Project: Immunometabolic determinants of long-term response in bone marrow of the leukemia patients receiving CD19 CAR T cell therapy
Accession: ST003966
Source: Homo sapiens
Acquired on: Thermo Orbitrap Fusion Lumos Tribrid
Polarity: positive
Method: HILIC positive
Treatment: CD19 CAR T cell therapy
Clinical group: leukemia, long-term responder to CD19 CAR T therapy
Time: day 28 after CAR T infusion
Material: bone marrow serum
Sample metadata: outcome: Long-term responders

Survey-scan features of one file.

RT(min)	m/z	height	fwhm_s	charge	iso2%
6.95	277.105	2.8e5	11	-	-
6.95	120.966	2.2e5	5	-	-
6.95	221.993	2.2e5	6	-	-
6.95	292.876	1.7e5	4	-	-
6.96	225.970	1.1e6	5	1	13
6.96	160.901	5.3e5	10	-	-
6.96	84.081	4.7e5	2	-	-
6.96	160.037	3.2e5	2	-	-
6.96	202.969	2.1e5	12	-	-
6.96	373.235	2.0e5	5	-	-
6.96	323.947	1.9e5	4	-	-
6.97	125.107	6.3e5	4	-	-
6.97	89.034	5.4e5	9	-	-
6.97	118.123	3.4e5	4	-	-
6.97	100.087	1.8e5	7	-	-
6.98	140.002	9.3e5	5	-	-
6.99	102.037	7.2e5	5	-	-
6.99	132.102	5.2e5	18	-	-
6.99	209.996	4.7e5	5	-	-
6.99	502.192	3.9e5	3	1	-
6.99	102.055	1.6e5	8	-	-
7.00	133.032	1.1e6	3	-	-
7.00	104.053	2.8e5	5	-	-
7.00	167.089	2.0e5	13	-	-
7.00	204.173	1.6e5	4	-	-
7.01	85.088	1.3e6	4	1	-
7.01	140.002	1.2e6	2	-	-
7.02	112.896	1.3e6	7	-	-
7.02	150.077	9.8e5	3	-	-
7.02	195.053	7.3e5	6	1	10
7.02	82.065	7.2e5	5	-	-
7.02	124.087	4.9e5	7	-	-
7.02	100.076	4.4e5	5	-	-
7.02	279.093	4.2e5	19	1	-
7.02	118.123	3.5e5	5	-	-
7.02	194.855	3.3e5	13	-	-
7.02	157.974	3.1e5	7	-	-
7.02	112.062	2.4e5	8	-	-
7.02	125.082	2.1e5	7	-	-
7.02	175.001	1.5e5	13	-	-
7.03	198.069	2.4e5	5	-	-
7.03	219.207	1.7e5	6	-	-
7.04	179.079	6.0e5	4	-	-
7.04	99.055	4.3e5	3	-	-
7.04	104.992	3.7e5	5	-	-
7.05	262.165	7.1e5	4	1	-
7.05	200.997	5.4e5	17	1	-
7.05	88.076	4.0e5	17	-	-
7.05	122.081	3.7e5	4	-	-
7.05	377.166	2.1e5	20	-	-
7.06	114.077	1.7e5	10	-	-
7.07	140.002	1.2e6	9	1	-
7.07	83.060	8.1e5	12	-	-
7.07	532.251	4.9e5	13	-	-
7.07	399.250	3.8e5	20	-	-
7.07	139.988	3.1e5	17	-	-
7.07	91.050	3.0e5	9	-	-
7.07	144.927	2.4e5	9	-	-
7.07	230.125	1.8e5	3	-	-
7.08	104.992	4.3e5	6	-	-
7.08	180.978	1.9e5	10	-	-
7.08	158.154	1.6e5	17	-	-
7.09	116.082	1.3e6	4	-	-
7.09	74.096	1.3e6	10	1	-
7.09	99.055	9.9e5	5	-	-
7.09	217.104	6.4e5	8	-	-
7.09	247.166	4.7e5	17	-	-
7.09	118.122	4.0e5	10	-	-
7.09	187.144	2.2e5	8	-	-
7.10	199.001	1.4e6	17	-	-
7.10	124.087	5.7e5	10	1	-
7.10	502.191	3.4e5	2	-	-
7.10	278.138	3.2e5	19	-	-
7.10	157.974	3.2e5	10	-	-
7.10	205.982	3.0e5	9	-	-
7.10	202.217	1.8e5	18	-	-
7.10	178.881	1.7e5	12	-	-
7.11	242.078	1.5e6	4	1	-
7.11	96.922	3.1e5	13	-	-
7.11	183.005	2.2e5	5	-	-
7.11	171.149	1.7e5	23	-	-
7.12	144.102	7.8e5	5	1	-
7.12	167.031	5.3e5	4	-	-
7.12	160.096	5.0e5	5	-	-
7.12	139.123	2.9e5	18	-	-
7.12	97.076	2.7e5	18	-	-
7.12	265.177	2.3e5	20	-	-
7.13	74.096	1.2e6	3	-	-
7.13	83.060	8.1e5	3	-	-
7.13	126.136	6.0e5	12	-	-
7.13	145.049	3.5e5	5	-	-
7.13	116.070	3.5e5	16	-	-
7.13	291.253	1.9e5	19	-	-
7.13	512.136	1.6e5	3	-	-
7.14	178.287	2.0e5	4	-	-
7.14	220.133	1.6e5	14	-	-
7.14	237.187	1.6e5	22	-	-
7.15	221.042	1.7e6	6	1	7
7.15	130.159	2.8e5	21	-	-
7.16	281.054	3.6e5	9	-	-
7.16	149.096	2.2e5	16	-	-
7.17	99.055	4.3e5	3	-	-
7.17	168.113	2.1e5	3	-	-
7.17	120.081	1.9e5	18	-	-
7.17	533.254	1.7e5	13	-	-
7.17	96.055	1.6e5	6	-	-
7.18	122.081	1.2e6	6	-	-
7.18	125.107	8.8e5	15	-	-
7.18	91.050	5.9e5	3	-	-
7.18	74.024	5.1e5	2	-	-
7.18	221.025	2.7e5	8	-	-
7.18	220.030	2.5e5	7	-	-
7.18	210.993	2.4e5	15	-	-
7.18	111.055	1.8e5	17	-	-
7.19	86.096	6.0e5	7	-	-
7.19	225.207	4.8e5	13	-	-
7.19	241.154	3.2e5	13	-	-
7.19	194.117	3.1e5	13	-	-
7.19	198.097	2.9e5	7	-	-
7.19	238.144	1.7e5	13	-	-
7.20	188.128	1.0e6	4	1	-
7.20	74.024	8.2e5	4	-	-
7.20	181.028	8.0e5	20	-	-
7.20	537.878	5.1e5	14	-	-
7.20	151.096	5.0e5	23	-	-
7.20	190.008	4.6e5	6	-	-
7.20	554.904	4.0e5	12	-	-
7.20	252.019	3.8e5	16	-	-
7.20	95.060	2.9e5	10	-	-
7.20	162.907	2.8e5	11	-	-
7.20	112.087	2.3e5	3	-	-
7.20	76.076	2.1e5	5	-	-
7.20	158.012	2.0e5	19	-	-
7.20	141.077	2.0e5	8	-	-
7.20	166.086	1.9e5	21	-	-
7.20	294.133	1.9e5	20	-	-
7.20	220.108	1.9e5	6	-	-
7.20	156.113	1.7e5	12	-	-
7.21	81.134	5.2e5	2	-	-
7.21	79.125	2.9e5	4	-	-
7.21	218.042	1.6e5	7	-	-
7.22	130.086	8.5e5	6	-	-
7.22	279.039	5.2e5	7	-	-
7.22	200.023	3.1e5	20	-	-
7.22	170.079	2.0e5	4	-	-
7.22	192.061	1.9e5	6	-	-
7.24	140.002	1.2e6	5	-	-
7.24	162.076	5.3e5	4	-	-
7.24	180.087	5.2e5	5	-	-
7.24	306.200	2.8e5	2	-	-
7.24	290.076	2.6e5	2	-	-
7.24	186.112	2.5e5	5	-	-
7.24	307.185	2.4e5	3	-	-
7.24	177.160	2.2e5	3	-	-
7.24	295.096	2.1e5	3	-	-
7.24	382.131	1.6e5	5	-	-
7.24	156.077	1.6e5	4	-	-
7.25	479.151	1.4e6	2	1	-
7.25	474.196	7.1e5	3	1	-
7.25	242.077	6.3e5	4	-	-
7.25	196.023	3.3e5	3	-	-
7.25	81.128	2.5e5	3	-	-
7.25	115.061	2.2e5	4	-	-
7.25	244.079	2.2e5	6	-	-
7.25	329.167	2.1e5	3	-	-
7.25	228.196	1.8e5	18	-	-
7.25	360.112	1.8e5	2	-	-
7.25	324.959	1.7e5	3	-	-
7.25	244.072	1.6e5	4	-	-
7.25	82.945	1.6e5	9	-	-
7.26	79.125	1.4e6	4	-	-
7.26	80.948	5.3e5	9	-	-
7.26	501.134	4.2e5	3	1	-
7.26	127.133	3.0e5	4	-	-
7.26	83.068	3.0e5	4	-	-
7.26	182.081	1.1e6	3	-	-
7.26	187.144	3.8e5	3	-	-
7.26	133.982	2.8e5	3	-	-
7.26	140.068	2.5e5	2	-	-
7.26	136.076	2.5e5	3	-	-
7.27	98.058	1.7e6	3	-	-
7.28	389.149	1.6e6	2	-	-
7.28	226.045	1.5e6	3	-	-
7.28	333.100	1.4e6	2	-	-
7.28	390.051	6.5e5	2	-	-
7.28	284.972	6.1e5	2	-	-
7.28	226.988	5.8e5	2	-	-
7.28	174.050	5.6e5	3	-	-
7.29	244.954	1.6e6	6	-	-
7.29	284.034	1.3e6	3	-	-
7.29	128.953	7.3e5	3	-	-
7.29	366.037	6.3e5	2	-	-
7.30	652.053	1.1e6	2	-	-
7.30	117.074	6.5e5	3	-	-
7.30	141.999	6.0e5	3	-	-
7.32	104.988	1.8e6	6	-	-
7.33	269.026	1.7e6	7	-	-
7.33	272.006	1.3e6	6	-	-
7.33	104.997	1.2e6	11	-	-
7.33	187.011	9.1e5	7	-	-
